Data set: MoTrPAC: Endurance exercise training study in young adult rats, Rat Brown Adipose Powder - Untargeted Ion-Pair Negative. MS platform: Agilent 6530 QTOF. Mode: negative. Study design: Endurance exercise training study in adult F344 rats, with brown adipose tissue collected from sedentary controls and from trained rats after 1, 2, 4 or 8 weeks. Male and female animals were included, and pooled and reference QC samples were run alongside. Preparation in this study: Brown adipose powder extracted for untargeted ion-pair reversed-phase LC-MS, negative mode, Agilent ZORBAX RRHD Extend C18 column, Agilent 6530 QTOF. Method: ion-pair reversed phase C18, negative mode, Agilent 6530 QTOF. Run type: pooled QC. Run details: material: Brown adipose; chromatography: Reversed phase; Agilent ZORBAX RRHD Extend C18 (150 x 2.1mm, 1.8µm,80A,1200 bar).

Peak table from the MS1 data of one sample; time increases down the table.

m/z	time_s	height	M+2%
443.895	248	1.9e3	-
556.971	249	3.7e3	-
412.933	249	2.2e3	-
474.968	250	4.0e3	-
410.938	250	2.6e3	-
638.974	250	2.2e3	-
141.017	251	6.4e3	-
392.965	251	4.2e3	-
316.979	251	3.7e3	-
593.952	251	2.2e3	-
394.961	251	1.9e3	-
400.978	251	1.9e3	-
431.942	251	1.8e3	-
398.982	252	5.0e3	-
435.966	252	2.9e3	-
416.979	252	2.4e3	-
605.910	252	2.0e3	-
534.922	252	1.9e3	-
687.913	252	1.9e3	-
480.985	253	4.0e3	-
434.951	253	3.4e3	-
611.927	253	2.0e3	-
510.936	253	1.9e3	-
347.946	254	3.4e3	-
449.915	254	2.0e3	-
491.964	254	1.9e3	-
447.921	255	3.3e3	-
353.962	255	1.9e3	-
216.854	257	4.4e3	-
132.030	258	7.4e3	-
231.956	259	6.2e3	-
342.970	259	2.0e3	-
386.987	259	1.9e3	-
287.050	260	6.7e3	-
303.014	260	4.7e3	-
436.053	260	4.6e3	-
317.980	260	4.6e3	-
320.987	260	3.3e3	53
115.920	260	2.5e3	-
143.975	260	2.5e3	-
458.036	260	1.9e3	-
472.999	261	3.1e3	-
200.973	261	2.7e3	-
442.069	261	2.2e3	-
244.962	261	2.1e3	-
309.031	261	1.8e3	-
229.998	262	3.5e3	-
322.040	263	1.8e3	-
266.947	264	7.7e3	-
335.049	266	4.2e3	-
166.012	266	2.3e3	-
165.005	267	7.5e3	-
197.032	267	7.1e3	-
482.982	269	1.9e3	-
267.936	271	4.3e3	-
365.135	271	3.3e3	-
410.939	271	2.3e3	-
463.011	272	2.3e3	-
449.914	272	2.0e3	-
392.965	273	4.0e3	-
474.968	273	3.8e3	-
374.993	273	3.4e3	-
189.957	273	2.9e3	-
434.951	273	2.6e3	-
556.970	273	2.6e3	-
523.907	273	2.2e3	-
429.949	274	3.7e3	-
341.000	274	2.5e3	-
498.984	274	2.5e3	-
516.956	274	2.4e3	-
249.978	275	6.1e3	-
381.009	275	3.8e3	-
480.984	275	3.2e3	-
511.952	275	3.0e3	-
423.000	275	2.3e3	-
611.923	275	2.1e3	-
576.935	275	2.1e3	-
505.001	275	2.0e3	-
234.976	276	8.4e3	-
299.006	276	4.4e3	-
529.923	276	3.9e3	-
398.982	276	3.8e3	-
456.995	276	2.2e3	-
558.966	276	1.8e3	-
413.984	276	1.8e3	-
574.949	277	2.3e3	-
318.975	278	1.8e3	-
419.028	280	3.7e3	-
580.024	280	2.6e3	-
337.927	280	2.5e3	-
582.014	280	2.2e3	-
527.094	281	3.7e3	-
591.125	281	2.3e3	-
470.976	281	2.2e3	-
532.175	281	2.1e3	-
280.013	281	2.0e3	-
334.919	281	1.8e3	-
634.975	281	1.8e3	-
351.133	282	8.3e3	-
337.025	282	7.7e3	-
